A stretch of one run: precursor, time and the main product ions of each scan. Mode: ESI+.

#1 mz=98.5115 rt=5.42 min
BEGIN PEAKS
(77.0057,395)
(77.9988,1772)
(87.0033,9999)
(87.9996,293)
(90.9487,344)
(91.0352,344)
(95.0104,906)
(96.0083,6464)
END PEAKS

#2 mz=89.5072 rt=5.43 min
BEGIN PEAKS
(77.9987,977)
(82.9963,396)
(86.0056,548)
(87.0035,9999)
(87.0710,207)
(88.0044,129)
END PEAKS

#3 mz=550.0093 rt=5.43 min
BEGIN PEAKS
(109.0644,800)
(133.9666,1040)
(225.1716,906)
(241.0315,693)
(305.9969,693)
(319.9321,1013)
(401.0566,693)
(408.8361,826)
(471.3550,933)
(485.1630,933)
(502.7440,746)
(512.6093,826)
(526.0017,1306)
(526.4955,800)
(526.9925,9999)
(527.4900,1653)
(530.9872,1173)
(537.5066,880)
END PEAKS

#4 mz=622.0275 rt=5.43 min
BEGIN PEAKS
(147.1296,600)
(208.9684,600)
(210.9215,582)
(226.9750,673)
(231.0279,545)
(316.0419,637)
(381.6744,564)
(455.9861,691)
(480.5299,618)
(484.0142,673)
(514.6071,854)
(516.4368,654)
(522.7632,745)
(540.0069,1146)
(540.0337,763)
(573.2440,582)
(620.4318,618)
(622.0293,9999)
END PEAKS

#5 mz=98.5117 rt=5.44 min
BEGIN PEAKS
(77.9985,695)
(81.9586,154)
(85.9350,231)
(86.0037,353)
(87.0034,9999)
(87.0868,331)
(88.0059,474)
(94.0103,298)
(95.0070,353)
(96.0093,6284)
(97.0112,342)
END PEAKS

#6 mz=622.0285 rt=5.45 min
BEGIN PEAKS
(182.0597,973)
(223.9171,973)
(246.9246,1091)
(268.9230,914)
(270.0088,914)
(285.9541,1003)
(289.9442,1062)
(314.9270,1150)
(344.3010,1062)
(391.9697,914)
(393.9625,944)
(455.9885,1062)
(475.9818,1622)
(477.9903,1651)
(499.2239,944)
(540.0161,1622)
(553.1962,944)
(622.0281,9999)
END PEAKS

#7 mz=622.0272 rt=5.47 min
BEGIN PEAKS
(133.0803,723)
(155.1005,723)
(234.9761,562)
(246.9225,803)
(250.9134,903)
(269.9414,582)
(274.9444,683)
(289.9445,582)
(315.9779,683)
(349.9561,582)
(373.9361,622)
(429.7747,582)
(437.6901,803)
(494.9129,723)
(500.1981,643)
(539.9905,1124)
(569.7276,643)
(622.0312,9999)
END PEAKS

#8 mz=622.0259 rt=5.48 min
BEGIN PEAKS
(147.0453,714)
(169.9620,862)
(254.9288,690)
(316.9469,862)
(393.9709,1428)
(455.9839,714)
(458.0339,739)
(477.9895,2044)
(524.7337,763)
(537.3253,961)
(539.9977,1305)
(543.4854,714)
(558.0187,714)
(564.6656,936)
(565.6896,739)
(573.8480,788)
(601.0101,1478)
(622.0233,9999)
END PEAKS

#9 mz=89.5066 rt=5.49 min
BEGIN PEAKS
(77.9973,547)
(86.0046,709)
(87.0032,9999)
(87.0722,117)
(87.0880,128)
(88.0050,200)
END PEAKS

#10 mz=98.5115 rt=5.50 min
BEGIN PEAKS
(78.0014,415)
(86.0028,732)
(86.9794,610)
(87.0037,8534)
(95.0149,1293)
(96.0089,9999)
END PEAKS

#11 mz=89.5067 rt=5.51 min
BEGIN PEAKS
(77.9981,865)
(82.9958,141)
(83.1195,191)
(86.0054,1399)
(86.9474,106)
(87.0036,9999)
(87.0594,201)
(87.1059,181)
(88.0025,111)
END PEAKS

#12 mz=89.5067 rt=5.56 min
BEGIN PEAKS
(74.9990,412)
(77.9976,418)
(86.0030,392)
(87.0039,9999)
END PEAKS

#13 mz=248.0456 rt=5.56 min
BEGIN PEAKS
(99.0462,634)
(147.9853,927)
(149.0101,585)
(153.0182,585)
(155.0429,512)
(159.9691,634)
(163.0381,707)
(184.0312,878)
(187.0029,512)
(196.0096,512)
(220.0227,829)
(225.9808,927)
(227.0350,683)
(227.9274,561)
(229.0272,9999)
(232.8622,512)
(238.0307,3391)
(239.0304,878)
END PEAKS

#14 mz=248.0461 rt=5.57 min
BEGIN PEAKS
(148.9619,666)
(173.8631,590)
(196.0130,2204)
(202.7649,743)
(208.8897,564)
(210.0084,1743)
(210.1387,641)
(217.1171,769)
(220.0273,1179)
(222.0159,769)
(225.0872,795)
(225.9989,564)
(226.8983,1179)
(227.0334,1384)
(228.9977,615)
(229.0256,9999)
(237.0457,718)
(238.0322,5615)
END PEAKS

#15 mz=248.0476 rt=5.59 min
BEGIN PEAKS
(151.0048,504)
(166.9897,685)
(179.0049,484)
(185.0635,786)
(187.0030,665)
(213.0585,685)
(221.0029,685)
(224.9753,544)
(224.9973,605)
(229.0273,9999)
(230.0107,565)
(236.0494,544)
(237.0405,524)
(238.0330,1351)
(239.0337,766)
(242.7616,645)
(244.7505,625)
(245.0782,524)
END PEAKS

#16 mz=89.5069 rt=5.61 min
BEGIN PEAKS
(77.0014,101)
(77.9980,933)
(82.9967,294)
(86.0062,462)
(86.9506,213)
(87.0040,9999)
END PEAKS

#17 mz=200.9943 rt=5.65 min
BEGIN PEAKS
(102.9448,864)
(109.0992,752)
(113.9629,1086)
(114.9351,807)
(116.9771,1003)
(129.0725,919)
(131.9756,1699)
(141.9634,835)
(147.0017,780)
(147.9750,835)
(149.9886,864)
(156.9823,1588)
(159.9664,4736)
(160.9688,2062)
(164.9937,835)
(177.9786,9999)
(178.9828,2088)
(195.9868,1003)
END PEAKS

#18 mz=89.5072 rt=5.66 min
BEGIN PEAKS
(77.9977,742)
(82.9960,185)
(86.0085,702)
(87.0039,9999)
(87.1057,285)
END PEAKS

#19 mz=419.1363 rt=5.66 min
BEGIN PEAKS
(171.0374,785)
(259.0930,835)
(273.9669,911)
(275.0346,1089)
(321.0784,911)
(328.0547,1797)
(341.0351,835)
(346.0706,3088)
(361.0934,2961)
(365.1538,835)
(371.0738,937)
(385.1671,1139)
(389.0907,6884)
(390.1028,2607)
(401.1755,886)
(404.1130,1518)
(405.1010,937)
(419.1375,9999)
END PEAKS

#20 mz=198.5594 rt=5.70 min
BEGIN PEAKS
(109.0941,1246)
(126.0141,1216)
(132.0824,920)
(145.0423,1246)
(150.9714,1365)
(152.0300,5668)
(155.9726,2849)
(156.9766,1068)
(157.0712,979)
(163.0775,1454)
(173.0354,3977)
(173.9849,2344)
(174.9947,2612)
(177.9809,1365)
(181.0341,1395)
(182.0391,9999)
(187.0511,2522)
(196.0547,7538)
END PEAKS

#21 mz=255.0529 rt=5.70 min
BEGIN PEAKS
(136.0848,882)
(149.1258,1045)
(155.9670,948)
(163.0721,1209)
(173.9667,1177)
(174.0019,1078)
(174.9643,980)
(188.0090,1045)
(188.0310,1045)
(197.0183,1438)
(220.0182,1144)
(223.0336,1078)
(227.0377,1535)
(229.0211,2254)
(233.0496,882)
(236.0009,1242)
(236.0348,9999)
(237.0279,3366)
END PEAKS

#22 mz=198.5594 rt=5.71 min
BEGIN PEAKS
(111.9814,1140)
(113.9624,1606)
(116.9713,1243)
(143.0252,3730)
(150.0344,1969)
(152.0293,1554)
(155.9737,2849)
(173.0350,5571)
(173.9888,1528)
(175.0322,1373)
(175.9843,1814)
(181.0445,1243)
(182.0406,9999)
(183.0421,1736)
(187.0528,1736)
(193.1213,1166)
(195.1104,1140)
(196.0612,1373)
END PEAKS

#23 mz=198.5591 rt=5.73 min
BEGIN PEAKS
(104.9621,743)
(132.9601,1087)
(143.0246,1235)
(152.0301,4550)
(155.9745,1235)
(159.0364,1736)
(161.0375,571)
(173.0346,8388)
(173.9846,1837)
(174.9870,798)
(175.9895,759)
(181.0438,844)
(182.0397,9999)
(183.0406,1094)
(185.0417,915)
(187.0517,3503)
(196.0570,2900)
(197.0582,860)
END PEAKS

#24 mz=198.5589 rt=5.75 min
BEGIN PEAKS
(118.9788,509)
(132.9524,593)
(143.0247,750)
(152.0298,4074)
(155.9727,963)
(158.0470,417)
(159.0397,935)
(161.0343,565)
(173.0366,5039)
(173.9822,1065)
(174.9881,1351)
(175.9840,611)
(177.9547,528)
(177.9799,482)
(182.0410,9999)
(183.0389,518)
(187.0491,2925)
(196.0581,1639)
END PEAKS

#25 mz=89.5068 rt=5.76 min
BEGIN PEAKS
(77.9998,712)
(82.9966,143)
(85.0214,153)
(86.0064,874)
(87.0036,9999)
(87.1127,176)
(88.0046,213)
END PEAKS

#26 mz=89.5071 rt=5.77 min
BEGIN PEAKS
(77.9985,619)
(82.9921,164)
(86.0060,630)
(87.0037,9999)
(87.0781,219)
(88.0056,131)
END PEAKS

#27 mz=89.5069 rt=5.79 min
BEGIN PEAKS
(77.9972,1208)
(86.0046,578)
(87.0034,9999)
(87.0793,120)
(88.0031,159)
END PEAKS

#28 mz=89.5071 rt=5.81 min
BEGIN PEAKS
(76.9991,121)
(77.9986,1709)
(86.0069,643)
(87.0037,9999)
END PEAKS

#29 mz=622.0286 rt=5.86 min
BEGIN PEAKS
(133.9710,361)
(152.9630,773)
(233.0791,374)
(269.9350,348)
(287.1022,387)
(290.9670,515)
(305.9615,451)
(311.9428,477)
(323.1464,9999)
(324.1595,864)
(325.1487,554)
(347.0523,361)
(418.3297,567)
(491.3576,528)
(540.0116,683)
(563.8793,387)
(606.3264,361)
(622.0311,5307)
END PEAKS

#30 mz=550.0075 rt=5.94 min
BEGIN PEAKS
(90.9456,1051)
(93.0673,1051)
(113.9601,1196)
(115.9591,4384)
(133.9687,2754)
(166.0173,1340)
(247.9318,2029)
(400.7726,1051)
(465.7343,1196)
(493.1511,1014)
(505.2747,1051)
(514.1000,1268)
(517.9741,1377)
(526.0008,1087)
(526.9903,9999)
(527.4954,3008)
(528.0110,1232)
(536.9948,1051)
END PEAKS

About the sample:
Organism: Citrus sinensis
Instrument: maXis 4G
Preparation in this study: Leaf tissue extracted with ethanol; LC-MS on a maXis 4G QTOF, plate-based runs with ethanol blanks and pooled QC injections.
This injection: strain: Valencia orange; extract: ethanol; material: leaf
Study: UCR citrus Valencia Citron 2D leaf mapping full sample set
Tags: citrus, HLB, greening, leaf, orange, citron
